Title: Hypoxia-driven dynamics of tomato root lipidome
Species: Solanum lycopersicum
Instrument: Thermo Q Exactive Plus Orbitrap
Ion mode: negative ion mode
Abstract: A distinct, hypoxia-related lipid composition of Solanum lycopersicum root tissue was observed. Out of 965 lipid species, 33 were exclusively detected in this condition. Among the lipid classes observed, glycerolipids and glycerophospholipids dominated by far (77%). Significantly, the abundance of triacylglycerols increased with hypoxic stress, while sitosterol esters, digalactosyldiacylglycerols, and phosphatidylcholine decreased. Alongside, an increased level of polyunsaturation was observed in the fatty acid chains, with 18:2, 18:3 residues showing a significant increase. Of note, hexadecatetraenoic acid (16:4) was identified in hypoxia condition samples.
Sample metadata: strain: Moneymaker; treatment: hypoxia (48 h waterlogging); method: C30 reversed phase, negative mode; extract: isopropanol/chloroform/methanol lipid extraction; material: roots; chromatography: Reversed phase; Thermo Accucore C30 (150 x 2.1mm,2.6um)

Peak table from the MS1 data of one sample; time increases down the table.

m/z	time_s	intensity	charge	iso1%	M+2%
215.0092	1914	6.9e4	-	-	-
134.9204	1914	6.4e4	-	-	-
100.9245	1915	2.3e5	-	-	-
112.9807	1915	1.6e5	-	-	-
112.9464	1920	1.4e5	-	-	-
277.8212	1920	7.3e4	-	-	-
114.9327	1921	2.8e5	-	-	-
258.9007	1922	2.8e5	-	-	-
259.9007	1924	6.4e4	-	-	-
160.9900	1924	5.9e4	-	-	-
134.9205	1925	7.0e4	-	-	-
130.9277	1927	1.4e5	-	-	-
112.9801	1928	1.9e5	-	-	-
112.9450	1930	2.0e5	-	-	-
133.9223	1931	2.9e5	-	-	-
160.9728	1933	2.5e5	-	-	-
200.8581	1933	1.2e5	-	-	-
113.9248	1934	2.8e5	-	-	-
348.8856	1934	9.8e4	-	-	-
118.9351	1934	9.6e4	-	-	-
113.0238	1936	2.0e5	-	-	-
112.9805	1940	2.0e5	-	-	-
112.9462	1943	1.5e5	-	-	-
100.9245	1945	2.0e5	-	-	-
138.0184	1947	1.9e5	-	-	-
162.0186	1950	1.0e5	-	-	-
145.0494	1951	2.2e5	-	-	-
129.0180	1951	9.1e4	-	-	-
116.9195	1959	5.6e5	-	-	-
112.9461	1959	1.9e5	-	-	-
113.0238	1960	1.7e5	-	-	-
113.0227	1965	2.5e5	-	-	-
112.9804	1966	2.0e5	-	-	-
134.9205	1966	6.8e4	-	-	-
112.9450	1979	2.1e5	-	-	-
300.0675	1980	8.7e4	-	-	-
103.0386	1983	1.9e5	-	-	-
114.9327	1987	2.7e5	-	-	-
113.0228	1989	2.3e5	-	-	-
134.9205	1992	7.2e4	-	-	-
